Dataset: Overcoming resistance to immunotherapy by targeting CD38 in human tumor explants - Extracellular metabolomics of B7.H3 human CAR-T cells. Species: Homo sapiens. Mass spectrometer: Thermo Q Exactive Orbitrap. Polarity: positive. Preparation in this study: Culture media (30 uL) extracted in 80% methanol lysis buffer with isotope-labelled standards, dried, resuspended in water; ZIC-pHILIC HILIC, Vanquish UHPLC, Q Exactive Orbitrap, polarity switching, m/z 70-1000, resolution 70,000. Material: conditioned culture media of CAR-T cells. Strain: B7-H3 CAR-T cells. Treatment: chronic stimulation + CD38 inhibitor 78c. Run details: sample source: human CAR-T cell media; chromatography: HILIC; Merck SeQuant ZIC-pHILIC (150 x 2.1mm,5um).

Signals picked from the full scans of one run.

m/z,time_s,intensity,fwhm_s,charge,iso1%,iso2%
208.108,137,1.3e6,24,-,-,-
247.119,137,1.2e6,14,-,-,-
178.097,137,8.4e5,14,-,-,-
156.077,137,8.0e5,33,-,-,-
227.139,137,7.5e5,40,-,-,-
176.082,137,7.2e5,10,-,-,-
194.085,137,6.9e5,9,-,-,-
217.097,137,6.2e5,15,-,-,-
328.139,137,6.0e5,15,-,-,-
158.081,137,5.8e5,12,-,-,-
236.166,137,4.6e5,12,-,-,-
240.142,137,3.9e5,17,-,-,-
228.123,137,3.9e5,14,-,-,-
153.139,137,3.7e5,9,-,-,-
184.097,138,1.7e6,13,-,-,-
260.140,138,1.5e6,13,-,-,-
152.082,138,1.2e6,17,-,-,-
215.085,138,1.0e6,13,-,-,-
269.113,138,9.7e5,16,-,-,-
166.050,138,9.5e5,16,-,-,-
130.123,138,7.1e5,12,-,-,-
186.113,138,6.7e5,38,-,-,-
128.107,138,5.6e5,76,-,-,-
305.113,138,5.4e5,20,-,-,-
114.055,138,5.2e5,23,-,-,-
145.076,138,3.7e5,13,-,-,-
382.125,138,3.6e5,31,-,-,-
292.129,138,3.6e5,30,-,-,-
313.176,138,3.5e5,9,-,-,-
132.102,139,1.6e6,45,-,-,-
214.091,139,1.2e6,23,-,-,-
279.098,139,8.8e5,35,-,-,-
180.066,139,6.9e5,20,-,-,-
200.056,139,6.2e5,12,-,-,-
177.112,139,5.2e5,16,-,-,-
168.069,139,3.9e5,30,-,-,-
233.103,139,3.7e5,16,-,-,-
159.092,140,2.4e6,13,-,-,-
146.060,140,5.5e5,13,-,-,-
213.099,141,1.5e6,27,-,-,-
234.079,141,1.4e6,28,-,-,-
274.092,141,1.2e6,15,-,-,-
149.023,141,1.1e6,99,-,-,-
169.061,141,9.2e5,14,-,-,-
168.102,141,8.1e5,27,-,-,-
169.125,141,4.9e5,17,-,-,-
274.129,141,4.8e5,20,-,-,-
217.105,142,2.1e6,16,-,-,-
181.097,142,1.6e6,15,1,12,-
283.030,142,1.5e6,25,-,-,-
193.097,142,1.5e6,21,-,-,-
144.048,142,1.1e6,12,-,-,-
241.082,142,1.1e6,27,-,-,-
133.076,142,7.9e5,27,-,-,-
270.109,142,6.9e5,17,-,-,-
179.082,142,6.8e5,18,-,-,-
204.123,142,6.3e5,29,-,-,-
142.061,142,5.7e5,12,-,-,-
167.088,142,5.1e5,14,-,-,-
249.087,142,5.1e5,24,-,-,-
167.074,142,4.6e5,15,-,-,-
175.119,142,4.4e5,30,-,-,-
517.177,142,4.1e5,13,-,-,-
268.149,142,3.9e5,18,-,-,-
206.093,144,1.9e6,20,-,-,-
195.077,145,3.4e6,23,1,10,-
139.087,145,1.4e6,27,-,-,-
138.079,145,7.8e5,14,-,-,-
260.059,145,6.6e5,27,-,-,-
175.034,145,5.1e5,21,-,-,-
127.050,146,2.7e6,23,-,-,-
170.081,146,8.9e5,30,-,-,-
167.089,146,8.0e5,13,-,-,-
199.072,146,7.2e5,29,-,-,-
196.097,146,6.6e5,29,-,-,-
271.056,146,4.9e5,15,-,-,-
233.096,146,3.6e5,28,-,-,-
151.123,147,3.8e6,16,1,10,-
267.145,147,2.6e6,22,-,-,-
121.076,147,1.6e6,15,-,-,-
170.131,147,1.2e6,16,-,-,-
109.040,147,1.1e6,12,-,-,-
158.093,147,8.3e5,82,-,-,-
85.040,147,6.9e5,14,-,-,-
173.129,147,6.0e5,22,-,-,-
109.101,147,5.5e5,150,-,-,-
211.045,147,5.4e5,24,-,-,-
384.129,147,4.9e5,25,-,-,-
213.141,147,4.6e5,12,-,-,-
238.119,147,4.0e5,32,-,-,-
141.102,148,1.6e6,15,-,-,-
136.063,148,1.2e6,13,-,-,-
154.050,148,7.3e5,27,-,-,-
124.076,148,6.2e5,14,-,-,-
120.068,148,4.9e5,14,-,-,-
201.076,148,4.1e5,14,-,-,-
130.065,148,3.9e5,15,-,-,-
195.113,148,3.7e5,68,-,-,-
203.103,148,3.6e5,21,-,-,-
169.140,149,9.1e5,8,-,-,-
